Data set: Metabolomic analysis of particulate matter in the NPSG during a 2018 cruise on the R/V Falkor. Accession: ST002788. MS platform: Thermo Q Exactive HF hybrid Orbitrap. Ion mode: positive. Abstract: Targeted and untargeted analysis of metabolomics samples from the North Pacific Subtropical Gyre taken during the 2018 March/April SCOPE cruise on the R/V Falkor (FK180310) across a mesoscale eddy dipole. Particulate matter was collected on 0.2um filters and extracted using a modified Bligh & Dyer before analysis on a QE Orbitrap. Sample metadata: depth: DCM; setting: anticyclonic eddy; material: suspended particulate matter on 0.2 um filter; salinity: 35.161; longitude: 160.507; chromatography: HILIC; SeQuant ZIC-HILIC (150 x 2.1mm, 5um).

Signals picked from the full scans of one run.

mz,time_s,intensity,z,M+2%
60.053,4,1.2e5,-,-
98.061,6,2.0e5,-,-
140.082,7,1.6e5,-,-
230.175,8,2.9e5,-,-
90.055,8,2.7e5,-,-
134.064,8,2.7e5,-,-
70.041,8,2.6e5,-,-
88.022,8,2.4e5,-,-
209.154,8,2.2e5,-,-
128.071,8,2.2e5,-,-
177.055,8,2.2e5,-,-
216.160,8,1.9e5,-,-
163.148,8,1.9e5,-,-
223.097,8,1.8e5,-,-
114.055,8,1.8e5,-,-
135.117,8,1.7e5,-,-
130.050,8,1.7e5,-,-
149.060,8,1.5e5,-,-
211.169,8,1.4e5,-,-
260.186,8,1.3e5,-,-
128.107,8,1.2e5,-,-
84.045,8,7.9e4,-,-
102.034,9,2.5e5,-,-
253.105,9,1.8e5,-,-
89.071,9,1.6e5,-,-
96.045,9,1.4e5,-,-
211.096,9,1.4e5,-,-
100.113,9,1.4e5,-,-
85.077,9,1.3e5,-,-
267.121,9,1.3e5,-,-
93.022,9,1.3e5,-,-
193.159,9,1.1e5,-,-
84.056,9,1.0e5,-,-
258.170,9,1.0e5,-,-
103.051,9,9.1e4,-,-
97.040,9,7.8e4,-,-
271.115,10,1.6e5,-,-
294.952,10,1.6e5,-,-
215.164,10,1.3e5,-,-
234.077,10,1.2e5,-,-
169.050,10,1.0e5,-,-
142.086,10,1.0e5,-,-
227.090,10,7.6e4,-,-
173.081,10,7.2e4,-,-
232.118,10,6.2e4,-,-
161.132,11,8.0e4,-,-
283.115,13,1.6e5,-,-
339.142,13,6.9e4,-,-
311.147,14,1.2e5,-,-
297.131,14,1.1e5,-,-
137.107,14,5.8e4,-,-
110.072,15,2.1e5,-,-
136.076,15,2.1e5,-,-
341.157,15,1.3e5,-,-
327.142,15,1.1e5,-,-
127.112,15,7.0e4,-,-
184.097,15,6.3e4,-,-
222.149,15,8.7e4,-,-
105.043,15,8.5e4,-,-
102.067,15,6.2e4,-,-
108.081,17,1.4e5,-,-
313.996,18,1.6e5,-,-
313.126,18,6.9e4,-,-
111.040,18,6.7e4,-,-
96.089,18,5.8e4,-,-
278.211,18,5.5e4,-,-
75.056,19,2.1e5,-,-
184.105,19,7.0e4,-,-
214.107,19,5.3e4,-,-
159.117,20,6.9e4,-,-
140.079,20,5.7e4,-,-
137.133,20,4.8e4,-,-
309.041,24,1.8e5,-,-
212.136,24,6.2e4,-,-
315.143,24,6.0e4,-,-
149.060,24,5.8e4,-,-
359.206,24,5.3e4,-,-
97.040,25,6.8e4,-,-
332.243,25,5.5e4,-,-
345.190,26,5.0e4,-,-
163.033,27,1.1e5,-,-
139.086,27,6.0e4,-,-
387.200,28,8.8e4,-,-
464.286,28,6.8e4,-,-
335.978,28,6.0e4,-,-
232.118,28,5.7e4,-,-
84.081,29,7.0e4,-,-
216.123,29,6.5e4,-,-
448.291,29,4.9e4,-,-
200.128,29,5.7e4,-,-
244.118,29,5.3e4,-,-
329.157,30,2.1e5,-,-
369.189,30,8.7e4,-,-
281.174,30,5.9e4,-,-
111.067,30,5.9e4,-,-
218.102,30,5.6e4,-,-
157.170,31,8.1e4,-,-
259.154,31,5.6e4,-,-
186.160,31,5.2e4,-,-
149.082,32,5.7e4,-,-
290.269,32,5.1e4,-,-
184.097,34,6.2e4,-,-
243.207,34,5.4e4,-,-
321.211,35,5.9e4,-,-
96.089,35,5.7e4,-,-
140.071,35,5.0e4,-,-
122.071,36,6.6e4,-,-
288.217,36,6.3e4,-,-
161.132,36,5.9e4,-,-
143.107,36,5.2e4,-,-
169.069,36,5.2e4,-,-
173.117,37,5.4e4,-,-
381.189,37,4.9e4,-,-
119.090,40,6.2e4,-,-
362.181,40,5.4e4,-,-
297.050,40,9.3e4,-,-
446.275,41,5.6e4,-,-
420.223,41,5.5e4,-,-
354.212,41,5.5e4,-,-
107.049,41,5.2e4,-,-
167.154,42,8.2e4,-,-
319.195,42,7.1e4,-,-
153.102,42,7.0e4,-,-
221.154,43,5.3e4,-,-
289.165,45,7.5e4,-,-
284.149,45,6.5e4,-,-
147.080,45,6.1e4,-,-
265.143,45,5.8e4,-,-
141.054,45,5.8e4,-,-
309.168,45,5.6e4,-,-
315.301,45,5.3e4,-,-
251.127,46,1.3e5,-,-
127.112,46,6.8e4,-,-
139.086,46,6.4e4,-,-
164.107,46,5.9e4,-,-
85.077,46,5.3e4,-,-
137.107,46,5.2e4,-,-
140.143,46,5.2e4,-,-
152.082,49,8.0e4,-,-
83.086,49,5.0e4,-,-
140.079,49,4.9e4,-,-
87.056,50,6.1e4,-,-
391.284,51,6.5e4,-,-
161.132,51,6.1e4,-,-
339.179,51,6.0e4,-,-
278.211,51,5.9e4,-,-
315.143,51,5.9e4,-,-
394.208,51,5.4e4,-,-
338.181,51,5.1e4,-,-
396.223,52,7.1e4,-,-
288.217,52,6.0e4,-,-
227.091,52,6.0e4,-,-
335.978,52,5.1e4,-,-
307.195,53,5.6e4,-,-
464.286,53,5.6e4,-,-
214.107,53,5.2e4,-,-
285.030,54,8.6e4,-,-
358.222,54,7.0e4,-,-
228.131,54,6.1e4,-,-
198.113,54,5.8e4,-,-
111.040,54,5.6e4,-,-
381.189,54,4.9e4,-,-
164.107,54,4.8e4,-,-
367.173,54,4.7e4,-,-
383.205,55,6.9e4,-,-
345.190,55,5.9e4,-,-
283.283,55,5.7e4,-,-
462.270,55,5.7e4,-,-
235.132,55,5.5e4,-,-
379.216,56,6.0e4,-,-
259.154,56,5.8e4,-,-
420.223,56,5.4e4,-,-
143.107,56,5.1e4,-,-
182.077,57,5.1e4,-,-
256.155,59,5.8e4,-,-
96.045,59,5.4e4,-,-
357.153,59,5.3e4,-,-
169.069,60,5.9e4,-,-
128.107,61,5.6e4,-,-
111.067,62,6.7e4,-,-
332.243,62,5.7e4,-,-
100.025,62,5.5e4,-,-
105.045,63,6.0e4,-,-
339.180,63,5.8e4,-,-
478.301,63,5.6e4,-,-
336.238,64,7.7e4,-,-
167.118,64,6.9e4,-,-
385.221,64,6.5e4,-,-
147.092,64,6.4e4,-,-
393.232,64,6.2e4,-,-
397.184,64,5.1e4,-,-
334.222,65,2.0e5,-,-
362.253,65,6.2e4,-,-
221.154,65,5.9e4,-,-
214.107,65,5.6e4,-,-
107.050,65,5.1e4,-,-
341.104,66,1.2e5,-,-
363.221,66,6.4e4,-,-
354.212,66,5.9e4,-,-
369.227,66,5.8e4,-,-
